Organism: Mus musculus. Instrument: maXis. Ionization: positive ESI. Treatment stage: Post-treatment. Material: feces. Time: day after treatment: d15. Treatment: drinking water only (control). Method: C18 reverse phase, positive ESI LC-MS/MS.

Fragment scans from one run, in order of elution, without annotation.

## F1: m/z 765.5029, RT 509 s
mass 87.0445 h 2; mass 108.0853 h 3; mass 115.0749 h 2; mass 117.0905 h 2; mass 157.1228 h 2; mass 291.2107 h 2;
mass 313.1982 h 2; mass 347.1753 h 2; mass 405.2162 h 2; mass 437.1903 h 2; mass 579.3360 h 2; mass 736.5056 h 2;
mass 753.4824 h 2; mass 765.5018 h 100

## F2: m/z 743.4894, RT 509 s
mass 103.0396 h 2; mass 108.0844 h 1; mass 175.1337 h 2; mass 186.1240 h 3; mass 206.1454 h 2; mass 233.1770 h 1;
mass 361.1872 h 2; mass 389.2556 h 1; mass 419.2263 h 2; mass 683.7979 h 1; mass 714.4990 h 2; mass 714.9858 h 3;
mass 715.4835 h 1; mass 743.4893 h 100

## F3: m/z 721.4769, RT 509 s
mass 103.0412 h 2; mass 117.0895 h 4; mass 144.0745 h 2; mass 175.1312 h 2; mass 177.1190 h 2; mass 233.1724 h 3;
mass 317.1666 h 2; mass 331.2107 h 2; mass 664.0982 h 2; mass 664.4462 h 3; mass 692.4722 h 3; mass 718.4583 h 3;
mass 718.7909 h 2; mass 721.4759 h 100

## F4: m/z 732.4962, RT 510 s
mass 103.0402 h 43; mass 115.0784 h 45; mass 117.0908 h 74; mass 313.1967 h 48; mass 361.1865 h 59; mass 389.2510 h 44;
mass 419.2262 h 56; mass 477.2704 h 100; mass 535.3078 h 43; mass 536.3125 h 49; mass 593.3519 h 48; mass 651.3882 h 72;
mass 709.4420 h 45; mass 729.4722 h 58

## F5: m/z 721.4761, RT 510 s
mass 108.0842 h 2; mass 117.0908 h 4; mass 147.0678 h 2; mass 157.1200 h 3; mass 375.1993 h 2; mass 433.2443 h 2;
mass 447.2906 h 2; mass 549.3182 h 2; mass 692.4660 h 3; mass 692.9755 h 3; mass 693.4688 h 2; mass 718.4540 h 3;
mass 718.7990 h 2; mass 721.4750 h 100

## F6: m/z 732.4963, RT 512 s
mass 99.0796 h 50; mass 117.0912 h 72; mass 233.1749 h 53; mass 361.1815 h 57; mass 419.2311 h 100; mass 477.2689 h 67;
mass 535.3106 h 95; mass 651.3984 h 48; mass 709.4416 h 95; mass 728.8239 h 51; mass 729.1276 h 52; mass 729.4762 h 99;
mass 729.9794 h 46; mass 730.5084 h 53

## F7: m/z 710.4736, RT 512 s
mass 103.0389 h 73; mass 175.1307 h 40; mass 233.1720 h 50; mass 375.1944 h 100; mass 433.2377 h 66; mass 491.2765 h 91;
mass 549.3162 h 91; mass 607.3574 h 100; mass 641.4177 h 41; mass 654.0870 h 48; mass 654.4225 h 55; mass 654.7598 h 48;
mass 665.4014 h 72; mass 707.4454 h 44

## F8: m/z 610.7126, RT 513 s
mass 89.0471 h 11; mass 133.0843 h 15; mass 339.1780 h 15; mass 371.2377 h 13; mass 389.2507 h 11; mass 491.3357 h 11;
mass 505.3267 h 22; mass 541.6322 h 11; mass 549.3458 h 10; mass 551.3670 h 14; mass 558.9282 h 12; mass 563.3670 h 12;
mass 597.3498 h 15; mass 610.7126 h 100

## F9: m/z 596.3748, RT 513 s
mass 97.0787 h 7; mass 101.0695 h 7; mass 108.0842 h 8; mass 109.0764 h 7; mass 327.2196 h 10; mass 389.2514 h 12;
mass 408.1803 h 8; mass 419.2634 h 9; mass 447.2837 h 11; mass 447.3225 h 8; mass 448.3006 h 11; mass 567.2870 h 8;
mass 581.2981 h 7; mass 596.3734 h 100

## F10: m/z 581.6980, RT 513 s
mass 87.0518 h 23; mass 99.0798 h 26; mass 103.0405 h 26; mass 108.0834 h 28; mass 133.0849 h 27; mass 177.1058 h 23;
mass 301.1356 h 27; mass 301.2108 h 23; mass 302.1460 h 23; mass 313.1895 h 34; mass 363.1570 h 25; mass 464.2835 h 30;
mass 579.3429 h 39; mass 581.7000 h 100

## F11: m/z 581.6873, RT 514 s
mass 103.0351 h 9; mass 133.0812 h 10; mass 255.1220 h 11; mass 281.1697 h 7; mass 327.2142 h 7; mass 363.1554 h 8;
mass 374.2367 h 7; mass 389.2332 h 10; mass 403.2319 h 11; mass 421.1921 h 7; mass 429.2607 h 7; mass 527.3159 h 7;
mass 562.3514 h 10; mass 581.6861 h 100

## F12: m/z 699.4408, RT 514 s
mass 108.0802 h 3; mass 117.0888 h 3; mass 389.2375 h 3; mass 563.3226 h 3; mass 606.3681 h 3; mass 639.4003 h 5;
mass 639.7386 h 7; mass 640.4309 h 4; mass 644.4023 h 3; mass 670.4346 h 5; mass 670.9424 h 3; mass 671.4301 h 4;
mass 671.4486 h 3; mass 699.4377 h 100

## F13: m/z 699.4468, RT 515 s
mass 117.0883 h 2; mass 189.0979 h 2; mass 389.2025 h 2; mass 389.2436 h 1; mass 447.2785 h 2; mass 487.3111 h 2;
mass 505.3013 h 2; mass 535.3255 h 2; mass 639.7479 h 4; mass 644.4279 h 3; mass 663.4340 h 2; mass 670.4498 h 4;
mass 670.9552 h 3; mass 699.4474 h 100

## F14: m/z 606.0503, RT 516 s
mass 165.1009 h 7; mass 371.2316 h 9; mass 389.2478 h 11; mass 481.2578 h 8; mass 482.2624 h 7; mass 529.7034 h 7;
mass 551.6988 h 19; mass 581.3475 h 14; mass 581.6918 h 10; mass 586.3575 h 8; mass 603.3669 h 11; mass 603.6895 h 10;
mass 604.0621 h 9; mass 606.0477 h 100

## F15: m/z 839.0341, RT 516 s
mass 81.0805 h 3; mass 103.0370 h 4; mass 117.0865 h 5; mass 233.1723 h 4; mass 389.2462 h 3; mass 448.2809 h 3;
mass 505.3236 h 4; mass 802.5226 h 3; mass 809.5338 h 4; mass 810.0257 h 4; mass 810.5252 h 3; mass 835.8826 h 3;
mass 837.3716 h 3; mass 839.0328 h 100

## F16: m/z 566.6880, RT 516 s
mass 144.0812 h 8; mass 158.9601 h 8; mass 169.1173 h 8; mass 176.1299 h 8; mass 196.1136 h 7; mass 319.1279 h 11;
mass 371.2272 h 6; mass 389.2462 h 13; mass 435.2164 h 7; mass 447.2881 h 7; mass 503.3099 h 8; mass 547.3393 h 12;
mass 563.3553 h 9; mass 566.6813 h 100

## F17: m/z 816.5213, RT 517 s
mass 108.0819 h 2; mass 117.0897 h 3; mass 121.0608 h 2; mass 133.0847 h 2; mass 158.0739 h 2; mass 175.1271 h 3;
mass 179.1111 h 2; mass 233.1717 h 4; mass 506.3310 h 2; mass 507.2756 h 3; mass 563.3409 h 2; mass 565.3071 h 3;
mass 623.3489 h 2; mass 816.5214 h 100

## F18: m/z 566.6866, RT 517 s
mass 90.9801 h 13; mass 103.0366 h 8; mass 117.0897 h 8; mass 133.0840 h 11; mass 226.9513 h 9; mass 319.1367 h 9;
mass 327.2283 h 8; mass 331.2086 h 8; mass 349.1729 h 12; mass 389.2482 h 8; mass 418.2483 h 10; mass 447.2872 h 14;
mass 547.3618 h 9; mass 566.6832 h 100

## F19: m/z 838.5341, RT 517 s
mass 115.0726 h 2; mass 117.0889 h 3; mass 157.1382 h 2; mass 175.1362 h 3; mass 226.9439 h 3; mass 233.1718 h 2;
mass 331.2045 h 2; mass 377.1708 h 3; mass 445.7606 h 2; mass 505.3170 h 2; mass 563.3786 h 3; mass 667.3742 h 2;
mass 783.4589 h 3; mass 838.5332 h 100

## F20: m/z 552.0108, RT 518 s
mass 93.0701 h 16; mass 117.0891 h 32; mass 139.0532 h 17; mass 255.1464 h 21; mass 319.1304 h 18; mass 331.2032 h 28;
mass 333.1564 h 29; mass 372.2337 h 20; mass 378.1714 h 18; mass 389.2376 h 17; mass 391.1899 h 19; mass 447.2914 h 22;
mass 454.7794 h 22; mass 552.0111 h 100

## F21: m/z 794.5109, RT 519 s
mass 108.0839 h 5; mass 115.0752 h 2; mass 131.0673 h 3; mass 157.1217 h 2; mass 233.1697 h 2; mass 289.1179 h 2;
mass 347.1648 h 2; mass 637.3640 h 2; mass 747.8285 h 1; mass 765.5023 h 2; mass 766.0074 h 1; mass 766.5111 h 2;
mass 792.5136 h 3; mass 794.5105 h 100

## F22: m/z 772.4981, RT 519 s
mass 87.0427 h 3; mass 99.0790 h 4; mass 108.0860 h 4; mass 175.1297 h 3; mass 226.9522 h 2; mass 233.1724 h 2;
mass 361.1854 h 2; mass 389.2377 h 3; mass 491.2712 h 2; mass 709.4181 h 2; mass 743.4898 h 2; mass 769.4623 h 2;
mass 770.6251 h 2; mass 772.4969 h 100

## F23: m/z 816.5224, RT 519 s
mass 79.0549 h 2; mass 108.0837 h 4; mass 144.0733 h 2; mass 177.1075 h 2; mass 331.2032 h 4; mass 389.2332 h 2;
mass 507.2601 h 2; mass 783.4831 h 3; mass 783.9755 h 3; mass 784.5155 h 2; mass 787.4810 h 2; mass 788.0143 h 2;
mass 797.4844 h 3; mass 816.5230 h 100

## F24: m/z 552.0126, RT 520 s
mass 89.0620 h 27; mass 108.0841 h 27; mass 147.0631 h 23; mass 157.1214 h 34; mass 305.1550 h 30; mass 331.2100 h 47;
mass 338.1862 h 35; mass 339.8626 h 42; mass 389.2483 h 42; mass 425.2545 h 61; mass 447.2927 h 40; mass 487.8118 h 23;
mass 519.1261 h 24; mass 552.0136 h 100

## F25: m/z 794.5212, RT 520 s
mass 87.0461 h 2; mass 103.0411 h 2; mass 157.1207 h 2; mass 233.1735 h 2; mass 389.2451 h 3; mass 448.2885 h 2;
mass 748.1962 h 2; mass 754.4697 h 2; mass 765.5179 h 2; mass 766.0166 h 2; mass 766.4866 h 2; mass 791.4975 h 3;
mass 792.5117 h 2; mass 794.5237 h 100

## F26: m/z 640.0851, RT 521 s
mass 133.0813 h 7; mass 173.0809 h 9; mass 301.2133 h 9; mass 389.2587 h 10; mass 447.2931 h 7; mass 454.2545 h 7;
mass 462.2628 h 9; mass 580.7215 h 10; mass 581.0602 h 8; mass 637.4006 h 16; mass 637.7303 h 15; mass 638.0714 h 7;
mass 638.4004 h 10; mass 640.0850 h 100

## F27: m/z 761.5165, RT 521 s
mass 99.0837 h 52; mass 103.0390 h 55; mass 117.0914 h 44; mass 147.0677 h 48; mass 205.1077 h 40; mass 361.1826 h 52;
mass 419.2253 h 93; mass 477.2633 h 61; mass 535.3141 h 42; mass 651.3965 h 100; mass 703.4550 h 41; mass 709.4359 h 41;
mass 758.4924 h 70; mass 759.4956 h 45

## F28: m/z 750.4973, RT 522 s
mass 108.0858 h 3; mass 115.0755 h 1; mass 117.0924 h 2; mass 317.1565 h 1; mass 375.2021 h 1; mass 491.2857 h 1;
mass 563.3840 h 1; mass 721.4937 h 4; mass 721.9977 h 3; mass 747.4877 h 7; mass 747.8212 h 6; mass 748.1532 h 3;
mass 748.4839 h 3; mass 750.4968 h 100

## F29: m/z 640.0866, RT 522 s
mass 117.0922 h 11; mass 166.0917 h 8; mass 175.1303 h 9; mass 177.1108 h 8; mass 313.2008 h 8; mass 505.3398 h 8;
mass 549.3218 h 8; mass 580.7299 h 7; mass 581.0706 h 14; mass 585.7202 h 8; mass 637.3885 h 12; mass 637.7339 h 10;
mass 638.0657 h 16; mass 640.0851 h 100

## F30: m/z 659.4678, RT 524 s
mass 117.0904 h 64; mass 157.1209 h 47; mass 175.1339 h 54; mass 255.1595 h 41; mass 313.1978 h 43; mass 389.2560 h 100;
mass 447.2926 h 94; mass 505.3355 h 57; mass 563.3801 h 60; mass 600.0658 h 25; mass 619.4029 h 31; mass 621.4271 h 54;
mass 622.4224 h 28; mass 656.1059 h 34
